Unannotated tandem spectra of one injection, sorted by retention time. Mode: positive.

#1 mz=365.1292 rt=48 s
vs (above 50% of base peak) at m/z 348.283, 263.131, 255.993, 322.017, 335.991, 363.215, 158.913.
s (15-50%) at m/z 223.845, 256.870.

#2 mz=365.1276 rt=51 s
vs (above 50% of base peak) at m/z 283.133, 121.048, 249.048, 338.927, 327.941, 301.151, 324.149, 329.200, 360.716.
s (15-50%) at m/z 322.138, 179.038.

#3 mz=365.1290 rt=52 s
vs (above 50% of base peak) at m/z 229.104, 153.858, 339.107, 105.033, 299.158, 236.893, 136.939, 301.144, 347.177, 363.318, 342.170, 319.180.
s (15-50%) at m/z 230.897, 317.203.

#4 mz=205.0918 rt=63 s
vs (above 50% of base peak) at m/z 188.070.
s (15-50%) at m/z 143.073, 189.091, 186.959, 189.074, 189.080, 120.071, 144.996, 91.055, 133.083, 146.062, 185.088, 160.047, 132.077.

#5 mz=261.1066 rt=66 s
vs (above 50% of base peak) at m/z 84.989, 228.054, 197.024, 216.035, 197.133, 162.002, 223.071, 153.025.
s (15-50%) at m/z 238.947, 259.155, 207.138.

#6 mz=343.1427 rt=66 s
vs (above 50% of base peak) at m/z 163.076.
s (15-50%) at m/z 106.030, 251.248, 214.927, 293.188, 105.033, 185.080, 263.231, 340.097, 285.304, 313.199, 183.104, 233.077, 297.189.

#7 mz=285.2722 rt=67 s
vs (above 50% of base peak) at m/z 237.220, 267.156, 243.091, 109.019, 185.159, 119.092, 220.206, 247.956, 219.208, 214.948, 244.240, 82.906, 138.129, 243.227.

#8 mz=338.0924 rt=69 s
vs (above 50% of base peak) at m/z 146.064, 303.137, 98.887, 164.982, 171.967, 211.790, 226.967, 321.310, 298.016, 287.224, 97.022, 203.071.
s (15-50%) at m/z 153.126, 309.711.

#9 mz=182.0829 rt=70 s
vs (above 50% of base peak) at m/z 141.961.
s (15-50%) at m/z 97.976, 138.061, 123.040, 130.991, 131.974, 100.930, 142.956, 180.075, 125.985, 137.094, 138.965, 139.966, 127.938.

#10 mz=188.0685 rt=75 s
vs (above 50% of base peak) at m/z 188.068, 146.063.
s (15-50%) at m/z 181.945, 155.060, 117.056, 169.087, 144.084, 117.041, 130.068, 134.940, 166.026, 118.066, 152.958, 123.119.

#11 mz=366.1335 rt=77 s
vs (above 50% of base peak) at m/z 236.896, 333.100, 345.162, 303.040, 326.094, 283.130, 360.032, 196.092, 360.773, 323.325.
s (15-50%) at m/z 341.096, 177.195.

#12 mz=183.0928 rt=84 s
vs (above 50% of base peak) at m/z 141.960.
s (15-50%) at m/z 181.038, 159.971, 174.009, 97.973, 121.026, 131.968, 123.091, 181.081.

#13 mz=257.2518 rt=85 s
vs (above 50% of base peak) at m/z 213.046, 214.933, 153.025, 199.071, 183.910, 238.231, 229.209, 237.138, 107.088, 159.149, 191.176, 242.046, 255.261, 236.939.

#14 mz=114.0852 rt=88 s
vs (above 50% of base peak) at m/z 114.092.
s (15-50%) at m/z 114.110, 113.035.

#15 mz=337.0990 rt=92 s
vs (above 50% of base peak) at m/z 313.206, 270.857, 225.114, 317.071, 122.909, 269.709, 120.051, 212.091, 191.950, 181.971.
s (15-50%) at m/z 320.817.

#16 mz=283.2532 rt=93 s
vs (above 50% of base peak) at m/z 100.076, 216.998, 283.256, 109.102, 169.045, 190.969, 235.126, 243.230, 213.180, 267.152, 225.067, 247.238, 135.941, 201.186.

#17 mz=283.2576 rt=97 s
vs (above 50% of base peak) at m/z 123.082, 261.242, 244.997, 133.099, 265.003, 244.023, 233.125, 242.979, 126.058, 265.144.
s (15-50%) at m/z 255.796, 263.124, 198.079, 129.114.

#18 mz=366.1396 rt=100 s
vs (above 50% of base peak) at m/z 366.138.
s (15-50%) at m/z 328.990, 257.163, 299.192, 133.026, 342.179, 325.922, 229.197, 337.192, 188.074, 268.948, 347.325, 319.152, 332.937.

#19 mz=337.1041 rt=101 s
vs (above 50% of base peak) at m/z 337.103.
m (4-15%) at m/z 317.039, 109.858, 159.009, 253.870, 315.931, 321.310, 208.866, 294.177, 137.092, 137.150, 183.042, 132.004, 255.096.

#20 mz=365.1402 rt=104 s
vs (above 50% of base peak) at m/z 252.044, 301.161, 210.864, 243.100, 298.178, 250.082, 247.060.
s (15-50%) at m/z 285.150, 362.370, 319.145, 258.160, 342.686.
m (4-15%) at m/z 139.160.

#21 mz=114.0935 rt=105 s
vs (above 50% of base peak) at m/z 114.093.
s (15-50%) at m/z 95.091, 107.980, 90.008.

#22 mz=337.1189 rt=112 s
vs (above 50% of base peak) at m/z 113.056, 95.908, 309.939, 335.183, 311.968, 239.132, 233.925, 295.120, 335.222, 319.280, 223.095, 207.087, 275.103, 226.107.

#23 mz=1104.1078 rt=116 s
vs (above 50% of base peak) at m/z 183.100.
s (15-50%) at m/z 1102.032, 845.918, 767.367, 859.337, 896.344, 912.445, 184.093, 366.127, 974.203, 1009.637, 1065.888, 185.159, 901.787.

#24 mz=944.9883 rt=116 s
vs (above 50% of base peak) at m/z 944.986, 337.203, 209.076, 481.962, 203.071.
s (15-50%) at m/z 943.236, 897.137, 440.744, 610.148.

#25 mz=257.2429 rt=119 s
vs (above 50% of base peak) at m/z 257.244, 197.125.
s (15-50%) at m/z 115.075, 193.035, 222.109, 101.061, 237.222, 188.175, 110.977, 152.142, 215.201, 93.982, 219.922, 214.131.

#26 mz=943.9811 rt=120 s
vs (above 50% of base peak) at m/z 667.734, 369.023, 660.425, 708.564, 694.069, 618.649, 581.045.
s (15-50%) at m/z 841.807, 768.928, 662.355, 692.246, 859.384, 791.096, 726.520.

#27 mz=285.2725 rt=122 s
vs (above 50% of base peak) at m/z 257.243, 243.239, 219.229, 227.033, 126.139, 125.099, 251.204, 132.964.
s (15-50%) at m/z 153.133, 168.146, 205.112, 283.147, 149.128, 173.156.

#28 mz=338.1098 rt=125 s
vs (above 50% of base peak) at m/z 338.109.
s (15-50%) at m/z 279.240, 323.214, 130.038, 149.023, 134.052, 300.809, 314.141, 313.019, 294.751, 319.664, 110.012, 276.909, 290.023.

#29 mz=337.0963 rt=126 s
vs (above 50% of base peak) at m/z 291.133, 299.898, 262.099, 191.033, 219.783, 301.894, 200.036, 137.064, 265.915, 313.086, 190.003, 265.986, 249.148, 183.112.

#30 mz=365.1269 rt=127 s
vs (above 50% of base peak) at m/z 323.043, 288.940, 334.948, 197.021, 328.301, 144.993, 363.326, 301.141, 328.774, 256.156, 277.737, 298.288, 192.878, 240.019.

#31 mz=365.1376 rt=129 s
vs (above 50% of base peak) at m/z 365.137.
m (4-15%) at m/z 338.660, 327.213, 245.096, 102.090, 150.165, 260.863, 195.062, 196.117, 342.181, 166.956, 355.376, 247.085, 131.002.

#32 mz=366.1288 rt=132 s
vs (above 50% of base peak) at m/z 114.097, 243.095, 333.107, 174.979, 277.203, 358.840, 134.107, 281.081, 313.255, 288.091.
s (15-50%) at m/z 119.844, 239.039, 271.933, 363.944.

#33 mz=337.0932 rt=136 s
vs (above 50% of base peak) at m/z 335.214, 292.122, 270.223, 209.065, 313.209, 296.283, 135.051, 316.048, 335.112, 252.964, 299.285, 277.223.
s (15-50%) at m/z 226.110, 335.181.

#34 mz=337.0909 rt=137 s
vs (above 50% of base peak) at m/z 299.068, 297.137, 115.032, 249.063, 206.208, 254.219, 295.140, 174.923, 288.044, 322.045, 189.118, 196.145, 260.985, 266.922.

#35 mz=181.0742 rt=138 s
vs (above 50% of base peak) at m/z 141.959, 139.963.
s (15-50%) at m/z 139.113, 181.078, 163.075, 97.969, 159.969, 140.960.
m (4-15%) at m/z 101.947.

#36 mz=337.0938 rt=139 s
vs (above 50% of base peak) at m/z 296.208, 197.136, 315.157, 321.321, 259.922, 275.143, 291.082, 179.014, 295.195, 281.952, 171.013.
s (15-50%) at m/z 335.229, 288.700, 186.116.

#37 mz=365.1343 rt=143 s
vs (above 50% of base peak) at m/z 365.135.
m (4-15%) at m/z 342.170, 303.185, 317.990, 323.132, 209.079, 358.836, 306.285, 289.211, 310.851, 314.818, 334.719, 323.250, 256.312.

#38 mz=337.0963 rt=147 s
vs (above 50% of base peak) at m/z 231.881, 136.050, 225.103, 223.086, 253.015, 305.105, 153.165, 234.949, 246.985, 273.870, 335.186, 291.119, 294.037, 335.138.

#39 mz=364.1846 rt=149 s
vs (above 50% of base peak) at m/z 256.991, 341.125, 222.100, 288.886, 275.182, 323.043, 154.974, 253.091, 217.062, 345.999, 299.130.
s (15-50%) at m/z 341.180, 232.075.

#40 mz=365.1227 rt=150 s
vs (above 50% of base peak) at m/z 249.085, 168.989, 325.028, 222.141, 361.344, 237.019, 279.192, 95.093, 178.993, 233.049, 331.058, 168.177, 244.994, 300.350.

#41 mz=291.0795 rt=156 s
vs (above 50% of base peak) at m/z 139.039, 123.041.
s (15-50%) at m/z 275.163, 248.122, 147.043, 160.130, 276.928, 143.049, 165.056, 119.048, 144.103, 208.062, 185.053, 205.087.

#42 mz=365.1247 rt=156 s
vs (above 50% of base peak) at m/z 223.130, 155.080, 190.047, 316.091, 340.086, 185.083, 339.235, 163.917, 194.127, 320.098, 163.078, 248.784, 251.125, 124.988.

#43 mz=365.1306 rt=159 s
vs (above 50% of base peak) at m/z 365.135.
m (4-15%) at m/z 278.035, 179.081, 265.801, 302.981, 185.075, 147.042, 133.083, 339.763, 152.061, 321.217, 287.905, 299.299, 125.095.

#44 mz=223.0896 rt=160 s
vs (above 50% of base peak) at m/z 223.093.
s (15-50%) at m/z 207.092, 129.066, 168.182, 207.055, 189.126, 205.081, 221.089, 221.122.

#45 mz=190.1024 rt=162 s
vs (above 50% of base peak) at m/z 144.102.
s (15-50%) at m/z 170.062, 177.897, 155.974, 172.108, 103.956, 156.036, 181.046.
m (4-15%) at m/z 126.045.

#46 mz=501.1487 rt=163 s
vs (above 50% of base peak) at m/z 299.149, 281.134, 129.041, 218.876, 483.327, 425.350, 212.089, 411.092, 247.088, 385.151, 292.095.
s (15-50%) at m/z 153.018, 212.109, 487.972.

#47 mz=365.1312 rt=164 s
vs (above 50% of base peak) at m/z 283.143, 272.074, 354.019, 204.113, 116.972, 291.082, 313.269, 348.684, 255.077, 341.235, 305.237, 312.055, 322.907, 141.966.

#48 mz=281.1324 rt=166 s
vs (above 50% of base peak) at m/z 281.134, 226.158, 257.007, 243.249, 146.124, 241.130, 260.085, 140.138, 202.136, 205.047, 181.127, 239.085, 221.116.
s (15-50%) at m/z 219.067.

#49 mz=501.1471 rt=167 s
vs (above 50% of base peak) at m/z 357.273, 252.107, 434.117, 241.876, 247.013, 387.208, 410.999, 434.731, 113.024, 296.876, 313.181, 252.132, 290.155, 138.028.

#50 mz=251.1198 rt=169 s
vs (above 50% of base peak) at m/z 157.097, 165.122, 249.118, 116.957, 151.992, 101.058, 139.179, 211.980, 235.166, 187.030, 106.985, 129.861, 235.095, 201.135.

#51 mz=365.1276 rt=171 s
vs (above 50% of base peak) at m/z 86.010, 301.106, 185.091, 242.092, 326.115, 137.064, 209.082, 233.171, 298.913, 105.028, 319.162, 333.129, 274.163, 362.101.

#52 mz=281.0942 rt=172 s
vs (above 50% of base peak) at m/z 202.039, 243.029, 265.129, 129.077, 281.094, 110.100, 202.008, 268.072, 274.024, 185.077, 259.069, 199.029, 272.153, 279.125.

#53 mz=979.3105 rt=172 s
vs (above 50% of base peak) at m/z 501.156.
s (15-50%) at m/z 416.509, 479.231, 912.691, 214.918, 747.304, 275.076, 499.122, 614.201, 502.148, 700.127, 737.721, 282.986, 351.123.

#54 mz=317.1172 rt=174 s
vs (above 50% of base peak) at m/z 209.080, 197.077, 149.061, 151.049, 143.121.
s (15-50%) at m/z 139.038, 155.088, 169.095, 194.073, 195.065, 268.067, 274.087, 224.100, 262.102.

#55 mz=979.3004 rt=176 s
vs (above 50% of base peak) at m/z 501.156.
s (15-50%) at m/z 503.146, 113.028.
m (4-15%) at m/z 762.649, 327.119, 667.167, 307.278, 949.285, 369.073, 489.163, 525.059, 696.372, 177.858, 185.080.

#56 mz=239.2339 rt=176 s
vs (above 50% of base peak) at m/z 131.052, 183.042, 167.085, 221.116, 165.092, 205.195, 201.943, 133.079, 99.048, 237.110.
s (15-50%) at m/z 220.205.

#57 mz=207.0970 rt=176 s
vs (above 50% of base peak) at m/z 128.057, 154.056, 191.104, 151.037, 205.084, 166.060, 124.084, 151.115, 173.046.
s (15-50%) at m/z 193.038.

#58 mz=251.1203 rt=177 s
vs (above 50% of base peak) at m/z 249.079, 249.109, 197.021, 158.101, 143.025, 88.897, 132.089, 117.035, 199.943, 228.087.
s (15-50%) at m/z 216.145, 249.201, 137.027, 243.143.

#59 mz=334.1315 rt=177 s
vs (above 50% of base peak) at m/z 167.074, 272.113, 149.060, 188.071, 221.077, 160.094, 189.071, 314.020, 145.080, 111.992, 293.088, 317.110, 155.105, 159.089.

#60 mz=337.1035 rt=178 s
vs (above 50% of base peak) at m/z 337.106.
s (15-50%) at m/z 281.181, 299.061, 162.093, 132.966, 235.083, 189.079, 335.223, 106.075, 237.126, 265.146, 192.950, 327.850, 321.139.

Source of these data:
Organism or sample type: Homo sapiens
Mass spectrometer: maXis
Sample: material: skin swab; clinical group: healthy; extract: ethanol-water (1:1); method: electrospray ionization (positive), C18 reverse phase, maXis Impact
Project: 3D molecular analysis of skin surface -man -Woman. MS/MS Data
